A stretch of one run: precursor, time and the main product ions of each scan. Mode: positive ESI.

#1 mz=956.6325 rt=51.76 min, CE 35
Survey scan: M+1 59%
335.3416[3] 337.3215[3] 597.4904[15] 615.4297[100] 684.0266[1] 741.4127[1] 759.3425[7]

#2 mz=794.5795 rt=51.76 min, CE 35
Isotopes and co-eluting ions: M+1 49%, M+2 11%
335.3916[2] 351.7490[5] 398.1972[4] 424.8052[3] 433.0372[3] 491.4415[4] 492.3530[4] 493.2678[5] 495.4855[4] 505.5526[7] 506.9858[4] 545.1815[3] 579.7330[3] 597.5262[11] 604.4960[3] 613.8270[2] 615.4238[100] 616.0671[4] 625.6401[3] 678.9366[3] 682.8090[2] 723.4957[3] 741.3852[6] 745.1574[5] 748.6580[2] 759.4177[8] 763.3940[2] 776.9750[14]

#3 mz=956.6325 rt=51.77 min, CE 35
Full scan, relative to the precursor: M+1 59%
333.1961[27] 347.2693[46] 402.8451[33] 530.3082[38] 565.3948[35] 588.9802[44] 593.0750[43] 598.5659[54] 615.9315[53] 616.8888[45] 643.7208[28] 645.4697[93] 655.4373[55] 659.2379[80] 670.4570[44] 677.5313[33] 700.4905[100] 743.0034[36] 771.9061[26] 791.3818[71] 830.3776[81] 835.1124[90] 841.4306[35] 857.4898[38] 867.5798[46] 912.8943[46] 938.0208[80] 939.2473[93]

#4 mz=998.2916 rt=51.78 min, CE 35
281.1639[18] 341.2751[15] 355.1194[14] 370.9959[18] 373.4062[23] 429.1013[49] 440.3767[14] 469.7233[16] 503.0144[30] 542.2888[39] 650.8068[18] 687.5763[26] 701.0454[24] 719.8395[29] 744.4775[9] 745.5231[23] 787.2340[11] 830.5735[11] 832.8853[9] 834.6074[18] 848.4536[10] 861.4025[13] 877.4457[16] 885.7332[19] 927.9598[12] 935.7721[18] 962.6415[100] 980.2224[19]

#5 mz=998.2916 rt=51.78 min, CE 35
341.0383[92] 355.0090[26] 371.0224[57] 416.0909[25] 429.1706[100] 467.2295[30] 502.9901[36] 503.9034[45] 517.7784[51] 531.3624[20] 629.5627[16] 643.3740[20] 683.1865[17] 701.5090[22] 705.5756[17] 707.1526[20] 714.4481[23] 721.5315[19] 761.8696[16] 797.5046[25] 806.5244[20] 912.5031[23] 945.2324[25] 952.4006[21] 962.4658[75] 963.2974[35] 980.7778[58] 982.7249[24]

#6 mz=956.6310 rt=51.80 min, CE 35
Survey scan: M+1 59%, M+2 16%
335.3833[3] 337.3477[3] 505.4902[1] 597.4724[15] 615.4779[100] 741.4619[1] 759.4164[6]

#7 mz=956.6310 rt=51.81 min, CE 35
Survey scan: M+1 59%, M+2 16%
335.2465[37] 403.1506[13] 428.9689[24] 438.2914[8] 445.1415[6] 506.4183[14] 537.9212[19] 605.3347[9] 615.1450[10] 616.4739[100] 631.5561[20] 634.6318[6] 650.4550[12] 660.7924[12] 663.7906[16] 670.6460[7] 679.2692[10] 686.2227[8] 699.9141[30] 790.7682[7] 813.3834[8] 844.0760[11] 866.7596[11] 897.8545[6] 899.6718[12] 929.8870[8] 938.5699[25] 939.6084[8]

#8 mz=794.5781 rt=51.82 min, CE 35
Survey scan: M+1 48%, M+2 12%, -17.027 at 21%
337.3428[11] 403.4160[6] 411.1934[6] 491.4388[5] 493.5201[10] 495.4054[8] 503.4424[6] 505.1500[4] 519.0975[9] 521.7417[4] 549.1542[4] 575.3101[3] 577.0912[5] 597.1136[20] 597.7416[5] 599.1365[3] 602.6874[3] 604.2293[3] 615.4871[100] 622.5626[7] 634.5000[3] 662.7519[4] 710.2446[3] 713.8566[4] 741.3389[8] 759.0662[4] 775.3826[15] 776.3771[8]

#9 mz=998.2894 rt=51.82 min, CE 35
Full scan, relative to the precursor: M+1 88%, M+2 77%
281.3370[28] 355.1639[64] 371.1925[63] 414.3264[17] 415.1097[32] 429.0257[46] 456.4647[19] 502.9183[22] 518.9888[22] 595.5000[21] 642.3487[38] 649.8406[23] 729.4089[36] 741.9027[50] 796.6947[24] 812.2150[27] 821.9176[24] 824.6467[27] 867.2460[21] 912.4678[30] 919.8496[35] 927.5128[46] 937.9009[25] 961.8572[100] 962.6508[49] 966.9500[42] 978.9030[22] 979.9034[50]

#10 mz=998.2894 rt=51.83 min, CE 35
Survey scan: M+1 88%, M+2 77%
319.3070[21] 325.1570[82] 344.1455[12] 355.3518[79] 370.9255[21] 391.3063[23] 428.6618[16] 469.4588[14] 488.8096[19] 502.6651[35] 503.7538[61] 641.5944[21] 643.8467[11] 657.4722[14] 717.6329[16] 723.9793[76] 731.2714[38] 743.6194[54] 794.9717[45] 818.5670[22] 834.0148[57] 864.6654[34] 890.6586[32] 903.3921[26] 941.9604[34] 962.4526[56] 963.2769[100] 966.1655[62]

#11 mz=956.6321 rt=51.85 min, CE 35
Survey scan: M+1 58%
335.2737[3] 337.2349[3] 597.4691[15] 615.4246[100] 741.3441[1] 758.7596[1] 759.4090[6]

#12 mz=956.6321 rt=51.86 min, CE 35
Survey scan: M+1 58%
339.3217[31] 445.7457[16] 519.7379[35] 539.5089[8] 595.1974[10] 597.6556[52] 598.8947[7] 615.6627[98] 616.5309[100] 625.3642[73] 659.4069[41] 661.7953[15] 682.8756[15] 685.4376[16] 700.5837[9] 712.0394[18] 741.1955[20] 756.7145[7] 803.4272[7] 809.0184[22] 830.5513[25] 869.5855[19] 903.1840[16] 938.7886[92] 939.6009[17] 940.7800[12]

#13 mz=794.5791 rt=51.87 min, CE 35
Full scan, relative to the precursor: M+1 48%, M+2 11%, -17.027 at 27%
335.3675[4] 413.7326[4] 463.3902[2] 489.3235[3] 495.4832[3] 519.3022[3] 522.3383[3] 523.1432[3] 525.0615[3] 533.7605[5] 542.5719[6] 545.5079[2] 573.6701[4] 583.3434[2] 587.7595[3] 594.5898[4] 597.8840[6] 604.8160[3] 605.6339[2] 615.4633[100] 619.7574[5] 626.3279[2] 735.6799[3] 741.1554[3] 751.4042[3] 758.9445[10] 776.1110[2] 776.8493[8]

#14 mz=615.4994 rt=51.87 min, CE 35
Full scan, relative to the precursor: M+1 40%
241.1558[3] 261.3072[3] 317.3453[4] 333.2719[3] 335.3057[6] 337.4134[7] 339.3622[4] 343.2302[4] 357.3409[3] 371.3942[3] 385.3668[3] 415.1396[13] 416.1544[4] 417.3874[3] 463.3083[4] 489.4244[3] 491.3596[5] 503.4669[3] 505.4013[10] 517.5259[4] 519.2973[3] 523.4191[22] 531.4586[7] 541.4352[14] 545.3899[6] 559.5432[7] 579.3928[5] 597.4365[100]

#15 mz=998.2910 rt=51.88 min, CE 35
281.1381[34] 324.9338[15] 355.2509[26] 401.4319[13] 429.1133[46] 445.0803[10] 502.7783[67] 545.2090[20] 648.4136[16] 686.3514[36] 690.3124[11] 703.4050[7] 723.4762[17] 745.4414[21] 835.6313[7] 855.6732[15] 883.9106[22] 896.0355[9] 901.4221[17] 911.3569[10] 928.7689[8] 944.3906[8] 962.0782[54] 962.7095[100] 963.5010[18] 965.2527[7] 979.1929[12] 980.5388[10]

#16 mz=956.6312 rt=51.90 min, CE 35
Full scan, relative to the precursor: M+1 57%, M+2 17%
335.2846[3] 337.3099[3] 597.5223[14] 615.4338[100] 741.3613[1] 759.2726[6]

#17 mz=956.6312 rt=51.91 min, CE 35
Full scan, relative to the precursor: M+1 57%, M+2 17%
280.9749[15] 358.1267[5] 461.4372[23] 519.2205[11] 590.2810[26] 595.2031[17] 596.4099[18] 598.7742[22] 602.5471[6] 606.4815[8] 616.6721[100] 659.1126[9] 660.2462[10] 661.7293[16] 679.9114[33] 687.3023[14] 699.3721[9] 700.4924[17] 760.4583[6] 867.6680[6] 871.4521[6] 890.1432[14] 895.8154[8] 911.7952[5] 939.6767[35]

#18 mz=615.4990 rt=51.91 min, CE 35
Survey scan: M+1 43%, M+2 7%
259.2550[4] 261.2269[4] 297.2567[3] 317.2465[4] 333.3805[4] 335.3403[6] 337.2690[8] 371.3511[3] 403.3920[3] 407.2899[3] 415.1950[9] 417.3544[4] 419.2552[3] 461.4027[5] 475.4519[5] 489.3821[5] 491.5519[6] 503.4276[7] 505.4703[12] 517.4867[6] 523.4438[26] 531.3688[12] 541.4452[17] 545.4362[7] 559.4767[9] 579.5285[5] 596.7773[6] 597.4377[100]

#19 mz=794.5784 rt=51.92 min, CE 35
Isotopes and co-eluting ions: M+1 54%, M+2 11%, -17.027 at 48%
270.9844[3] 280.2614[3] 389.8496[3] 477.4056[9] 485.4540[3] 489.4222[6] 491.4353[13] 492.3098[5] 493.4443[18] 504.1789[4] 509.2886[3] 545.6517[3] 552.4401[4] 557.4516[6] 583.3065[4] 597.5612[6] 599.6635[4] 615.5185[100] 648.4900[4] 659.4338[4] 690.6437[5] 708.6365[4] 709.4678[5] 730.5721[9] 741.2852[6] 759.1602[17] 774.9700[6] 777.7016[4]

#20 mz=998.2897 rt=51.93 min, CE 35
281.2722[9] 316.9809[4] 325.3633[26] 334.1841[5] 340.9651[8] 344.9190[5] 355.0504[27] 391.0034[6] 429.1676[14] 444.9704[3] 450.2597[3] 502.1065[21] 503.0118[3] 655.3606[4] 724.4659[8] 771.5743[3] 786.6906[2] 848.6957[4] 852.5641[10] 896.7798[5] 909.6715[5] 912.5544[3] 924.7861[11] 943.8799[3] 962.5126[100] 965.1165[6] 979.7119[6] 980.7328[15]

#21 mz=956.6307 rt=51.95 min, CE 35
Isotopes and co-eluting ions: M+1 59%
335.2593[3] 337.2740[2] 505.3969[1] 523.4341[1] 597.4496[14] 615.4620[100] 741.4434[2] 759.2580[6]

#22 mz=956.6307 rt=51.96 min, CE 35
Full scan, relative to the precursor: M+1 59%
413.4789[49] 542.6614[18] 557.6658[64] 615.2880[80] 616.4818[100] 631.6116[8] 643.8566[35] 661.3434[9] 701.3518[19] 704.6570[12] 767.6126[18] 785.6532[11] 801.2512[30] 845.6316[59] 846.4224[23] 865.7787[11] 870.4656[13] 897.2017[9] 913.3702[44] 940.0380[49]

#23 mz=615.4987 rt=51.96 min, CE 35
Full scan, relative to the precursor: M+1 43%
241.1804[3] 261.2498[4] 313.3513[3] 317.2348[5] 333.2834[3] 335.2924[5] 337.2567[7] 339.3116[3] 357.3020[3] 403.2939[3] 415.3068[7] 461.5185[3] 477.3578[4] 489.3912[6] 491.3804[4] 503.3062[5] 505.5099[11] 517.3091[8] 519.3189[3] 523.4943[25] 531.4857[10] 541.3795[11] 545.4049[5] 557.5257[3] 559.5156[6] 573.4650[3] 579.4745[6] 597.4833[100]

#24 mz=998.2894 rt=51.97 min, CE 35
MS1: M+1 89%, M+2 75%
281.0535[37] 319.1823[13] 340.8204[27] 354.9000[47] 373.4231[17] 413.3226[23] 415.1767[12] 429.0449[100] 503.0778[68] 532.3950[7] 576.4971[9] 709.6245[11] 739.7408[22] 745.5302[7] 825.8206[43] 838.7085[26] 852.6305[38] 868.6693[34] 882.5823[29] 907.4420[16] 930.5944[7] 939.9835[24] 962.2090[41] 962.8423[6] 979.3767[18] 980.9186[14] 996.7302[13]

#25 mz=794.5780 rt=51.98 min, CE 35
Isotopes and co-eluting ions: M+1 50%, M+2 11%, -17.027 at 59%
355.1773[9] 370.9798[6] 373.2775[6] 428.8826[7] 455.2044[5] 470.7698[7] 491.5453[7] 493.5127[8] 495.5703[15] 522.8776[10] 535.3224[8] 538.2643[12] 545.5942[13] 570.3192[8] 597.3740[21] 605.5688[6] 615.4464[100] 640.6116[7] 682.1534[10] 688.4547[15] 699.5731[7] 720.6960[8] 741.0032[8] 745.2748[8] 759.2779[7] 774.6780[7] 776.4022[15] 777.2880[12]

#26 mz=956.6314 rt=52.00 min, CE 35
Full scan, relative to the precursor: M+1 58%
335.2341[3] 337.3365[3] 491.4274[1] 523.5685[1] 597.5358[15] 615.4106[100] 741.3469[1] 759.4206[6]

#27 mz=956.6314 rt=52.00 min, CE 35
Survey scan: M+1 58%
287.1777[78] 518.5638[44] 568.4995[27] 569.6575[54] 588.0665[66] 596.0328[30] 598.3479[17] 609.5196[43] 615.7000[82] 616.6694[25] 628.4210[56] 649.8112[54] 657.4943[40] 659.2661[14] 668.3064[20] 775.3657[42] 784.9877[14] 795.7580[41] 869.4031[37] 878.6738[14] 885.5817[73] 910.0219[29] 911.2477[88] 920.6199[100]

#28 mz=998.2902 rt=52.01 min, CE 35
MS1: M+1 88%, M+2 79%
355.0839[7] 357.9102[8] 358.7800[42] 428.9139[44] 490.8943[18] 492.0027[9] 502.9424[16] 641.4437[6] 658.2036[52] 663.5872[9] 690.5811[24] 713.0718[7] 723.0588[16] 745.4341[26] 788.1389[8] 835.3625[16] 836.9843[19] 852.2013[12] 861.0103[41] 881.4563[25] 913.9391[19] 916.5168[11] 939.9020[9] 948.4443[19] 961.5580[37] 962.4922[100] 976.6667[13] 979.6198[12]

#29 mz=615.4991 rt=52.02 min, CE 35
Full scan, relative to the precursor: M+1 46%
241.2018[4] 261.2366[4] 333.3915[4] 335.2645[7] 337.3837[7] 357.1985[4] 359.2200[4] 365.3317[4] 371.4602[4] 393.3910[5] 415.2458[7] 463.3967[4] 471.3024[4] 475.3846[4] 489.4474[5] 491.4421[6] 503.4750[8] 505.4670[13] 517.5051[10] 519.3848[5] 523.5085[27] 531.4816[9] 541.5354[18] 545.3725[5] 559.4880[8] 579.6539[5] 597.0482[14] 597.6569[100]

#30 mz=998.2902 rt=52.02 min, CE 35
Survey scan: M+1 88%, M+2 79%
327.0593[15] 341.1617[21] 355.0143[100] 355.9787[28] 428.9700[45] 430.1031[59] 481.4138[22] 503.1405[52] 518.5787[39] 543.7915[23] 581.4294[33] 588.7264[33] 590.6096[40] 643.7151[21] 656.6394[22] 720.1327[30] 724.5284[27] 728.2936[44] 868.9176[20] 896.8842[22] 913.7201[44] 949.2322[46] 950.4084[78] 954.8899[18] 962.4961[69] 963.4285[97] 966.1394[38] 981.2173[60]

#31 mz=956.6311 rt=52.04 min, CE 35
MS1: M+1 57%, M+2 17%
335.3169[3] 337.2564[3] 597.4185[15] 615.4520[100] 741.4302[1] 759.2767[6] 777.3152[1]

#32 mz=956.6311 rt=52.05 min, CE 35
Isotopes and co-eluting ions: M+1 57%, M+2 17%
430.2066[5] 457.3765[5] 467.5495[7] 575.3491[13] 597.4365[27] 598.2430[9] 615.2947[18] 616.5012[100] 629.7054[2] 639.5195[4] 672.3409[4] 699.5463[4] 706.2213[3] 733.8063[7] 802.0062[6] 823.5732[9] 841.6359[2] 857.3338[5] 872.5318[9] 887.3609[10] 913.7219[8] 919.6357[44] 940.7717[5]

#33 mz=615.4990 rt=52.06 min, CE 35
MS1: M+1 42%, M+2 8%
259.2824[4] 261.1971[4] 335.2509[5] 337.3482[10] 339.3893[5] 357.3633[4] 407.4268[3] 415.1741[7] 417.3838[3] 421.3490[3] 431.4811[3] 449.2966[3] 463.4261[4] 477.5329[4] 489.4636[6] 491.3702[5] 503.3325[9] 505.4028[8] 517.4657[9] 523.4915[24] 531.3653[9] 541.5035[16] 545.4336[6] 557.5291[3] 559.4536[8] 573.3348[3] 579.4671[5] 597.4084[100]

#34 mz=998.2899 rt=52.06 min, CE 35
281.0772[59] 307.1485[25] 324.7501[40] 327.2942[8] 340.9738[17] 355.0507[22] 370.8688[53] 428.9048[28] 493.2731[19] 502.7166[24] 662.4843[8] 719.4176[18] 743.7582[39] 745.2167[20] 799.7666[43] 838.6646[10] 844.4113[8] 882.8820[9] 889.6979[15] 901.4572[10] 930.7689[23] 940.6083[14] 944.8309[13] 947.0029[12] 961.4829[29] 962.6494[100] 979.6350[85] 980.5120[20]

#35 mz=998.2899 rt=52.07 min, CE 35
281.2693[44] 282.0119[12] 295.2230[21] 296.9879[10] 314.9636[11] 325.0702[9] 341.0576[16] 428.9124[78] 458.1899[11] 503.4988[18] 511.2648[14] 656.8297[17] 660.8929[10] 701.3987[15] 707.6183[25] 741.2244[12] 753.4129[14] 789.3723[24] 805.8048[11] 875.5350[11] 886.2253[17] 930.7321[14] 937.9965[34] 962.4521[70] 963.5227[100] 979.7159[17] 981.1173[15] 982.3301[15]

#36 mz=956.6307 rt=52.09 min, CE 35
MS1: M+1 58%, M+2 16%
335.3051[3] 337.2574[3] 505.4427[1] 597.5064[14] 615.4490[100] 741.5724[1] 759.3871[5] 776.9528[1]

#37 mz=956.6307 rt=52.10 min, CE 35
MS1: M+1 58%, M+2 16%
274.1316[13] 292.1737[10] 418.2255[17] 493.5811[26] 504.2900[12] 535.6400[28] 543.5351[21] 560.9901[19] 563.4814[20] 579.4700[10] 598.2499[21] 615.4152[48] 616.4372[100] 621.9539[5] 639.3812[20] 644.6295[14] 655.1833[7] 678.8575[7] 715.7654[13] 805.7167[11] 840.5950[12] 879.8390[7] 886.5125[13] 922.5171[12] 937.4018[25] 938.4699[16] 939.6909[24]

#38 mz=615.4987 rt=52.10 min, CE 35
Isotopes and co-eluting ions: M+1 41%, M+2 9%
267.2037[3] 297.2944[3] 317.3658[3] 333.1255[5] 335.2452[6] 337.3417[8] 339.3300[4] 357.2519[3] 377.1945[3] 415.2463[5] 421.3666[3] 461.3188[5] 475.3486[3] 477.2960[4] 489.4071[6] 491.3410[7] 503.3572[7] 505.6050[10] 517.3915[9] 523.3859[25] 531.4713[10] 541.4374[19] 545.4205[7] 559.4532[5] 573.4749[4] 579.4994[4] 597.4083[100] 598.2636[3]

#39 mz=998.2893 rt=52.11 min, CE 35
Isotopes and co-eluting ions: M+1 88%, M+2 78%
281.1902[20] 292.0215[7] 325.0617[4] 326.9606[5] 341.1112[7] 355.2459[25] 370.7646[5] 377.3223[4] 415.3118[3] 429.0660[15] 444.8692[13] 502.8365[21] 548.3738[4] 586.4539[9] 592.3336[7] 643.3979[9] 658.4582[19] 669.6796[4] 672.6746[10] 686.4969[10] 717.2064[8] 866.3856[4] 882.0082[7] 913.7698[4] 951.2927[6] 961.4110[7] 962.7029[100] 979.8700[9]

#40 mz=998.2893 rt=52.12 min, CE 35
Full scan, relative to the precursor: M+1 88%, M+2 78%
298.7898[10] 301.2413[22] 306.8862[22] 325.3899[7] 326.1852[20] 340.9245[23] 356.0780[10] 370.9171[36] 428.8046[21] 458.3479[23] 502.7450[55] 544.3527[30] 626.0057[19] 653.1672[17] 678.2805[10] 713.7471[7] 787.3566[11] 819.4050[30] 824.6744[10] 837.8794[18] 877.6841[9] 889.2915[20] 931.5547[37] 939.6237[61] 961.9712[17] 963.0090[50] 964.0201[100] 966.5842[20]

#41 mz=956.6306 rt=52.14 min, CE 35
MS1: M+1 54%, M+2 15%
335.3558[3] 337.2970[3] 505.4578[1] 523.5136[1] 597.4519[15] 615.4503[100] 741.5092[1] 759.3925[6]

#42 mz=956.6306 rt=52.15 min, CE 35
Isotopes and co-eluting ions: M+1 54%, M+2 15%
278.0973[24] 424.3654[22] 431.0964[16] 447.8975[28] 463.0461[10] 562.5285[33] 571.1951[22] 594.5665[11] 597.5450[22] 611.2248[23] 615.4678[85] 616.5452[100] 639.3720[27] 647.1219[18] 668.1395[11] 679.8284[25] 703.4554[24] 741.3094[19] 753.5851[9] 771.7248[8] 808.6437[10] 818.7279[25] 885.2269[17] 897.3038[19] 900.9139[10] 903.5296[10] 938.4603[10] 939.4775[77]

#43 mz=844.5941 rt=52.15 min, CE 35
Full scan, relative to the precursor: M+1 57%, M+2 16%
287.1803[13] 311.3035[5] 361.3265[35] 363.0620[11] 377.2858[6] 485.4570[8] 527.5159[7] 530.5665[7] 555.6461[11] 593.5806[6] 632.2424[6] 647.7570[10] 655.6061[16] 663.8490[6] 665.5356[100] 675.5594[8] 682.1453[6] 712.5443[5] 732.3654[6] 754.8577[9] 758.1806[10] 773.5980[7] 785.8217[15] 791.5987[23] 809.2480[15] 825.4192[15] 826.7036[26] 827.4254[7]

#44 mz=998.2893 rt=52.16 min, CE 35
280.7531[9] 341.1403[15] 355.1216[57] 371.1323[20] 421.1606[11] 429.1104[74] 432.8689[5] 503.3652[24] 567.3024[8] 671.4753[24] 712.4878[16] 728.8776[4] 741.6006[7] 742.9236[26] 838.4318[15] 846.3204[20] 861.5726[9] 942.7001[26] 952.0449[17] 961.7784[27] 962.5049[100] 966.1787[8] 979.4620[34] 980.9226[25]

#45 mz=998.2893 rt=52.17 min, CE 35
281.2283[8] 326.3038[18] 341.1273[15] 342.1426[10] 355.2913[14] 429.0181[100] 431.0326[19] 450.9828[8] 502.9628[33] 520.2433[10] 527.5179[12] 535.6318[12] 634.3795[17] 643.3618[40] 690.7360[21] 709.5172[11] 725.7067[16] 743.5704[18] 789.8268[15] 793.7838[10] 827.9264[23] 913.7057[19] 931.9175[8] 943.3070[24] 961.8649[65] 963.2344[86] 966.5499[9] 978.8943[31]

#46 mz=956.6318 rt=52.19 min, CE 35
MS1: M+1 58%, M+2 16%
335.2817[2] 337.2732[3] 505.4492[1] 523.3885[1] 597.5182[15] 615.4451[100] 741.5503[2] 759.2644[6] 776.8547[1]

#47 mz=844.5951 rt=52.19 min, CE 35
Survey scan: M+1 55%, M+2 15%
287.0667[9] 313.2252[9] 353.4236[9] 361.1864[60] 388.2643[14] 395.2115[8] 471.3466[9] 499.3669[12] 505.4742[9] 518.5964[11] 523.2432[9] 524.6194[8] 573.5311[8] 575.0424[21] 580.0441[8] 588.5474[12] 595.4705[9] 640.1646[10] 665.2954[100] 755.1822[23] 765.4840[11] 780.8835[7] 808.6359[35] 809.4567[25] 820.1545[8] 825.4622[62] 826.2126[33] 827.0958[14]

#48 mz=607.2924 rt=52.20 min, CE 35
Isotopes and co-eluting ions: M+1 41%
461.3841[1] 473.3024[2] 515.2336[1] 547.2816[100] 548.3217[15] 575.3126[6] 579.3868[2]

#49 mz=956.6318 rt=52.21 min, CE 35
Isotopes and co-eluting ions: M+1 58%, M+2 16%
301.2234[16] 368.0502[15] 373.2648[9] 438.8011[11] 520.4346[21] 524.7186[30] 615.4300[100] 616.5724[91] 617.5458[3] 621.6376[13] 626.2725[6] 627.5829[28] 643.6160[4] 647.6447[7] 660.4909[8] 700.5419[11] 702.4206[26] 705.5527[25] 729.1645[26] 785.5846[20] 791.6295[11] 795.0151[39] 837.4634[26] 841.5698[12] 865.6408[19] 885.5587[33] 936.8069[9] 939.4931[35]

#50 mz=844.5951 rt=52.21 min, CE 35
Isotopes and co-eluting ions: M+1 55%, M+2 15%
269.3074[42] 284.3542[31] 325.1498[17] 360.2477[21] 361.6579[21] 379.3918[20] 429.2664[28] 433.3971[18] 458.4827[16] 533.2249[31] 555.4659[31] 574.3729[25] 585.3649[18] 589.5986[25] 601.2021[29] 623.2401[17] 647.5254[18] 648.7672[20] 661.6936[21] 665.5362[91] 666.5706[100] 682.1722[17] 732.2116[16] 750.9162[18] 784.7990[44] 792.3645[45] 826.7027[56] 827.6978[23]

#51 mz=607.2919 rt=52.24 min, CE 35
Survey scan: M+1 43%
461.2972[2] 473.3271[2] 515.2725[1] 547.3257[100] 548.3080[36] 549.4438[1] 575.2863[5] 576.3896[2] 578.4332[1] 579.3348[2]

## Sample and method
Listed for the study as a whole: Physcomitrium patens, blank sample
Mass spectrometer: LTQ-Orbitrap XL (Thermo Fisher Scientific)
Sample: organism: Physcomitrium patens; treatment: 18O treatment; tissue: gametophore
Data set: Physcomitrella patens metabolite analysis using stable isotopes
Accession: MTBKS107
